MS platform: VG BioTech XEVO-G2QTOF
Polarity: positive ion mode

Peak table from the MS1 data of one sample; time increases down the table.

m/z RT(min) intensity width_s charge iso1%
245.115 12.75 9.0e2 4 - -
234.963 12.76 5.0e2 3 - -
349.174 12.76 4.2e2 1 - -
104.108 12.76 6.0e2 1 - -
525.228 12.76 8.4e2 4 1 40
236.963 12.77 5.4e2 5 - -
525.237 12.77 4.7e2 1 - -
805.344 12.77 4.4e2 0 - -
251.140 12.77 1.0e3 1 - -
633.121 12.77 6.3e2 1 - -
135.080 12.77 5.3e2 1 - -
525.222 12.77 4.7e2 1 - -
497.236 12.77 4.0e2 1 - -
200.127 12.77 9.5e2 1 - -
441.121 12.77 8.8e2 1 - -
409.182 12.77 6.9e2 1 - -
143.980 12.77 6.8e2 1 - -
152.037 12.77 6.8e2 1 - -
975.547 12.77 6.3e2 1 1 46
392.041 12.77 6.0e2 1 - -
125.972 12.77 5.5e2 0 - -
110.008 12.77 5.4e2 1 - -
453.217 12.77 5.3e2 1 - -
286.909 12.77 4.5e2 1 - -
121.065 12.77 3.9e2 1 - -
158.118 12.78 7.3e2 1 - -
91.006 12.78 6.2e2 1 - -
138.054 12.78 6.0e2 1 - -
137.964 12.78 5.8e2 2 - -
226.013 12.78 5.2e2 1 - -
351.072 12.78 4.5e2 1 - -
249.122 12.78 4.4e2 1 - -
353.075 12.78 3.8e2 1 - -
179.998 12.78 3.8e2 1 - -
94.545 12.78 3.7e2 1 - -
187.981 12.78 8.9e2 1 - -
180.003 12.78 4.6e2 1 - -
337.088 12.78 4.3e2 1 - -
487.221 12.78 4.0e2 1 - -
136.062 12.78 3.8e2 2 - -
341.901 12.78 3.8e2 1 - -
127.039 12.78 9.4e2 1 - -
85.028 12.78 3.8e2 1 - -
224.988 12.78 9.7e2 2 - -
445.038 12.78 6.8e2 1 - -
145.049 12.78 5.7e2 1 - -
449.107 12.78 4.0e2 2 - -
163.039 12.78 1.1e3 1 - -
337.274 12.78 9.7e2 1 - -
200.025 12.78 6.0e2 1 - -
236.988 12.78 4.8e2 0 - -
176.970 12.78 4.2e2 1 - -
355.935 12.79 5.2e2 1 - -
203.563 12.79 4.4e2 1 - -
160.026 12.79 3.9e2 1 - -
382.925 12.79 6.2e2 1 - -
447.051 12.79 5.2e2 1 - -
152.033 12.79 4.5e2 1 - -
113.102 12.79 4.2e2 1 - -
225.196 12.79 4.1e2 1 - -
302.890 12.79 6.5e2 1 - -
144.992 12.79 4.5e2 2 - -
309.011 12.79 4.2e2 1 - -
399.040 12.79 4.5e2 1 - -
181.988 12.79 9.7e2 2 - -
154.966 12.79 7.9e2 2 - -
113.517 12.79 5.1e2 2 - -
98.961 12.79 4.5e2 1 - -
290.015 12.79 4.1e2 1 - -
302.902 12.80 8.8e2 1 - -
99.512 12.80 8.3e2 3 - -
143.980 12.80 6.9e2 1 - -
99.967 12.80 6.1e2 1 - -
110.006 12.80 4.0e2 1 - -
257.937 12.80 3.7e2 1 - -
202.996 12.80 3.7e2 1 - -
291.886 12.80 1.0e3 1 - -
109.522 12.80 7.1e2 2 - -
117.959 12.80 5.2e2 2 - -
180.006 12.80 4.5e2 3 - -
332.919 12.80 4.3e2 1 - -
125.968 12.80 3.9e2 2 - -
289.981 12.80 6.3e2 1 - -
153.959 12.80 6.3e2 1 - -
92.502 12.80 5.4e2 2 - -
263.237 12.80 4.7e2 1 - -
114.016 12.80 9.8e2 2 - -
293.886 12.80 9.5e2 1 1 12
132.530 12.80 9.3e2 2 - -
201.975 12.80 9.1e2 2 - -
284.911 12.80 5.5e2 2 - -
102.033 12.80 5.3e2 2 - -
176.954 12.80 4.2e2 2 - -
174.956 12.80 8.1e2 1 - -
203.972 12.80 4.5e2 1 - -
158.986 12.80 1.1e3 3 - -
89.507 12.80 7.2e2 2 - -
100.509 12.80 5.8e2 1 - -
92.004 12.80 4.3e2 1 - -
99.971 12.80 4.2e2 1 - -
